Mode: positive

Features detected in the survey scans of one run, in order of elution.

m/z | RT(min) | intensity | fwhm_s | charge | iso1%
667.565 | 17.63 | 4.1e1 | 4 | - | -
103.958 | 17.63 | 3.6e1 | 7 | - | -
796.771 | 17.63 | 2.9e1 | 5 | - | -
627.553 | 17.64 | 6.4e1 | 5 | - | -
1314.773 | 17.65 | 8.3e1 | 5 | - | -
413.278 | 17.65 | 6.3e1 | 9 | - | -
421.339 | 17.65 | 4.8e1 | 3 | - | -
1246.788 | 17.66 | 8.4e1 | 8 | - | -
1013.846 | 17.66 | 5.2e1 | 5 | - | -
945.847 | 17.66 | 5.1e1 | 12 | - | -
1210.735 | 17.66 | 4.0e1 | 13 | - | -
1518.700 | 17.66 | 3.8e1 | 6 | - | -
625.627 | 17.67 | 8.0e1 | 6 | - | -
744.740 | 17.67 | 6.9e1 | 4 | - | -
641.672 | 17.67 | 4.8e1 | 5 | - | -
839.846 | 17.67 | 4.8e1 | 6 | - | -
1142.727 | 17.67 | 4.5e1 | 3 | - | -
737.688 | 17.67 | 4.4e1 | 5 | - | -
1144.785 | 17.67 | 2.6e1 | 5 | - | -
603.560 | 17.68 | 1.1e2 | 9 | - | -
526.538 | 17.68 | 8.9e1 | 6 | - | -
702.663 | 17.68 | 7.3e1 | 7 | - | -
1586.779 | 17.68 | 2.9e1 | 5 | - | -
588.549 | 17.69 | 1.0e2 | 5 | - | -
665.654 | 17.69 | 1.0e2 | 4 | - | -
573.503 | 17.69 | 7.0e1 | 5 | - | -
741.880 | 17.69 | 6.3e1 | 4 | - | -
1013.830 | 17.69 | 5.1e1 | 10 | - | -
518.486 | 17.69 | 4.6e1 | 5 | - | -
771.876 | 17.69 | 4.5e1 | 5 | - | -
672.638 | 17.70 | 1.2e2 | 6 | - | -
565.548 | 17.70 | 9.0e1 | 5 | - | -
687.657 | 17.70 | 8.7e1 | 4 | - | -
685.632 | 17.71 | 7.2e1 | 4 | - | -
784.715 | 17.71 | 2.0e1 | 5 | - | -
870.801 | 17.72 | 5.7e1 | 6 | - | -
421.330 | 17.72 | 3.1e1 | 4 | - | -
1346.732 | 17.72 | 2.5e1 | 5 | - | -
527.449 | 17.72 | 2.2e1 | 4 | - | -
265.974 | 17.72 | 1.0e2 | 5 | - | -
587.528 | 17.72 | 8.8e1 | 7 | - | -
698.656 | 17.73 | 8.8e1 | 6 | - | -
518.472 | 17.73 | 5.8e1 | 5 | - | -
521.483 | 17.73 | 5.7e1 | 9 | - | -
506.476 | 17.73 | 5.7e1 | 6 | - | -
498.500 | 17.73 | 5.3e1 | 6 | - | -
709.639 | 17.73 | 4.7e1 | 4 | - | -
513.525 | 17.73 | 3.0e1 | 7 | - | -
129.986 | 17.73 | 2.7e1 | 5 | - | -
530.860 | 17.73 | 2.5e1 | 3 | - | -
1278.688 | 17.73 | 2.1e1 | 5 | - | -
686.659 | 17.74 | 1.2e2 | 9 | - | -
672.643 | 17.74 | 1.2e2 | 6 | - | -
601.542 | 17.74 | 9.5e1 | 4 | - | -
494.479 | 17.74 | 6.2e1 | 6 | - | -
659.622 | 17.75 | 1.1e2 | 4 | - | -
673.642 | 17.75 | 1.1e2 | 12 | - | -
265.970 | 17.75 | 1.0e2 | 10 | - | -
522.511 | 17.75 | 9.7e1 | 5 | - | -
702.689 | 17.75 | 9.4e1 | 4 | - | -
629.584 | 17.75 | 8.7e1 | 5 | - | -
537.514 | 17.75 | 8.7e1 | 5 | - | -
573.518 | 17.75 | 7.6e1 | 9 | - | -
719.689 | 17.75 | 7.1e1 | 8 | - | -
727.707 | 17.75 | 3.9e1 | 5 | - | -
631.598 | 17.76 | 1.1e2 | 6 | - | -
645.608 | 17.76 | 1.1e2 | 6 | - | -
469.936 | 17.76 | 7.4e1 | 11 | - | -
1110.799 | 17.76 | 6.6e1 | 4 | - | -
567.565 | 17.77 | 1.0e2 | 9 | - | -
691.674 | 17.77 | 9.5e1 | 3 | - | -
560.525 | 17.77 | 9.1e1 | 6 | - | -
714.693 | 17.77 | 8.9e1 | 7 | - | -
481.450 | 17.77 | 3.4e1 | 4 | - | -
470.461 | 17.77 | 2.7e1 | 4 | - | -
677.668 | 17.77 | 1.2e2 | 5 | - | -
548.520 | 17.77 | 1.1e2 | 3 | - | -
600.538 | 17.77 | 8.1e1 | 4 | - | -
586.524 | 17.77 | 6.8e1 | 3 | - | -
533.493 | 17.77 | 6.0e1 | 4 | - | -
546.507 | 17.78 | 1.0e2 | 10 | - | -
103.960 | 17.81 | 1.0e2 | 6 | - | -
451.793 | 17.81 | 9.7e1 | 3 | - | -
492.833 | 17.81 | 7.1e1 | 2 | - | -
103.508 | 17.82 | 1.1e2 | 2 | - | -
104.507 | 17.82 | 7.1e1 | 2 | - | -
165.991 | 17.83 | 5.9e1 | 4 | - | -
108.965 | 17.83 | 3.4e1 | 5 | - | -
142.970 | 17.85 | 9.0e1 | 7 | - | -
195.995 | 17.85 | 2.1e1 | 4 | - | -
282.919 | 17.86 | 6.6e1 | 4 | - | -
287.889 | 17.87 | 9.2e1 | 4 | - | -
127.976 | 17.88 | 2.2e1 | 5 | - | -
293.863 | 17.89 | 6.5e1 | 4 | - | -
178.998 | 17.89 | 1.5e1 | 5 | - | -
126.965 | 17.90 | 3.6e1 | 4 | - | -
398.763 | 17.90 | 3.3e1 | 4 | - | -
207.942 | 17.90 | 1.1e1 | 2 | - | -
112.960 | 17.91 | 5.5e1 | 15 | - | -
156.973 | 17.92 | 5.3e1 | 6 | - | -
110.522 | 17.92 | 5.3e1 | 13 | - | -
263.872 | 17.92 | 4.1e1 | 5 | - | -
140.960 | 17.92 | 3.1e1 | 9 | - | -
160.970 | 17.92 | 2.4e1 | 6 | - | -
159.974 | 17.93 | 1.1e2 | 17 | - | -
147.973 | 17.93 | 7.8e1 | 10 | - | -
109.025 | 17.93 | 2.2e1 | 4 | - | -
248.864 | 17.93 | 1.3e1 | 3 | - | -
139.978 | 17.94 | 1.1e2 | 4 | - | -
153.958 | 17.94 | 3.1e1 | 4 | - | -
136.461 | 17.94 | 2.1e1 | 3 | - | -
142.967 | 17.94 | 1.1e2 | 17 | - | -
172.001 | 17.94 | 7.2e1 | 6 | - | -
451.777 | 17.95 | 2.5e1 | 7 | - | -
473.775 | 17.95 | 1.5e1 | 4 | - | -
108.962 | 17.95 | 1.2e1 | 5 | - | -
144.990 | 17.96 | 5.5e1 | 4 | - | -
497.717 | 17.96 | 1.5e1 | 3 | - | -
385.833 | 17.97 | 7.5e1 | 5 | - | -
414.749 | 17.97 | 7.2e1 | 6 | - | -
256.898 | 17.97 | 3.8e1 | 6 | - | -
146.984 | 17.97 | 3.6e1 | 5 | - | -
210.927 | 17.98 | 3.8e1 | 4 | - | -
572.692 | 17.98 | 2.1e1 | 4 | - | -
125.967 | 17.98 | 1.6e1 | 5 | - | -
716.614 | 17.98 | 1.0e1 | 5 | - | -
114.971 | 17.99 | 8.8e1 | 14 | - | -
383.811 | 17.99 | 1.8e1 | 4 | - | -
690.614 | 17.99 | 1.5e1 | 4 | - | -
506.723 | 17.99 | 1.2e1 | 4 | - | -
386.835 | 17.99 | 6.5e1 | 4 | - | -
578.668 | 17.99 | 3.6e1 | 9 | - | -
134.482 | 17.99 | 2.2e1 | 6 | - | -
574.692 | 17.99 | 1.7e1 | 3 | - | -
308.884 | 17.99 | 1.5e1 | 5 | - | -
621.664 | 17.99 | 1.2e1 | 5 | - | -
413.772 | 17.99 | 1.2e1 | 4 | - | -
332.888 | 18.00 | 2.8e1 | 6 | - | -
456.763 | 18.00 | 2.2e1 | 6 | - | -
129.962 | 18.00 | 1.6e1 | 5 | - | -
401.784 | 18.00 | 8.1e0 | 5 | - | -
165.454 | 18.02 | 5.2e1 | 8 | - | -
459.751 | 18.02 | 1.3e1 | 4 | - | -
172.001 | 18.03 | 5.6e1 | 4 | - | -
172.963 | 18.03 | 2.0e1 | 5 | - | -
137.987 | 18.03 | 1.1e1 | 5 | - | -
174.458 | 18.04 | 1.7e1 | 4 | - | -
186.961 | 18.05 | 7.1e1 | 3 | - | -
452.778 | 18.05 | 1.8e1 | 5 | - | -
103.959 | 18.06 | 1.5e1 | 4 | - | -
160.981 | 18.06 | 1.2e1 | 7 | - | -
447.768 | 18.06 | 1.0e1 | 5 | - | -
111.972 | 18.08 | 8.3e1 | 12 | - | -
115.969 | 18.08 | 6.0e1 | 14 | - | -
369.766 | 18.08 | 2.6e1 | 5 | - | -
100.506 | 18.08 | 2.1e1 | 4 | - | -
156.975 | 18.09 | 3.0e1 | 10 | - | -
112.026 | 18.09 | 1.6e1 | 5 | - | -
287.899 | 18.10 | 8.3e1 | 4 | - | -
335.893 | 18.10 | 1.0e1 | 3 | - | -
186.965 | 18.10 | 7.2e1 | 4 | - | -
288.894 | 18.11 | 1.2e1 | 4 | - | -
528.712 | 18.11 | 1.1e1 | 3 | - | -
114.967 | 18.13 | 6.1e1 | 8 | - | -
131.937 | 18.13 | 2.1e1 | 6 | - | -
217.888 | 18.13 | 8.1e0 | 4 | - | -
363.797 | 18.14 | 4.2e1 | 5 | - | -
185.962 | 18.15 | 2.5e1 | 3 | - | -
127.985 | 18.15 | 6.1e0 | 3 | - | -
105.961 | 18.16 | 1.0e1 | 4 | - | -
405.823 | 18.16 | 8.6e0 | 3 | - | -
193.930 | 18.16 | 9.2e1 | 15 | - | -
146.972 | 18.16 | 1.2e1 | 5 | - | -
127.461 | 18.16 | 5.0e0 | 5 | - | -
143.963 | 18.17 | 3.9e1 | 13 | - | -
100.511 | 18.18 | 1.5e1 | 6 | - | -
117.932 | 18.20 | 1.5e1 | 5 | - | -
145.936 | 18.21 | 3.4e1 | 7 | - | -
363.789 | 18.21 | 3.2e1 | 6 | - | -
131.982 | 18.21 | 1.8e1 | 4 | - | -
130.973 | 18.22 | 1.2e2 | 3 | - | -
260.895 | 18.22 | 7.9e0 | 5 | - | -
159.976 | 18.24 | 5.6e1 | 4 | - | -
246.871 | 18.25 | 7.0e1 | 4 | - | -
293.858 | 18.26 | 3.1e1 | 5 | - | -
117.940 | 18.26 | 2.0e1 | 5 | - | -
287.893 | 18.27 | 2.4e1 | 4 | - | -
345.811 | 18.29 | 7.1e0 | 4 | - | -
140.962 | 18.30 | 1.8e1 | 6 | - | -
156.969 | 18.31 | 1.3e1 | 4 | - | -
111.972 | 18.32 | 3.7e1 | 7 | - | -
258.890 | 18.32 | 7.1e1 | 6 | - | -
159.972 | 18.32 | 5.1e1 | 2 | - | -
318.801 | 18.32 | 7.8e0 | 4 | - | -
246.869 | 18.33 | 5.4e1 | 4 | - | -
114.969 | 18.33 | 3.8e1 | 5 | - | -
137.971 | 18.33 | 9.1e0 | 8 | - | -
385.813 | 18.33 | 8.1e0 | 5 | - | -
182.984 | 18.34 | 3.7e1 | 10 | - | -
149.962 | 18.34 | 2.2e1 | 6 | - | -
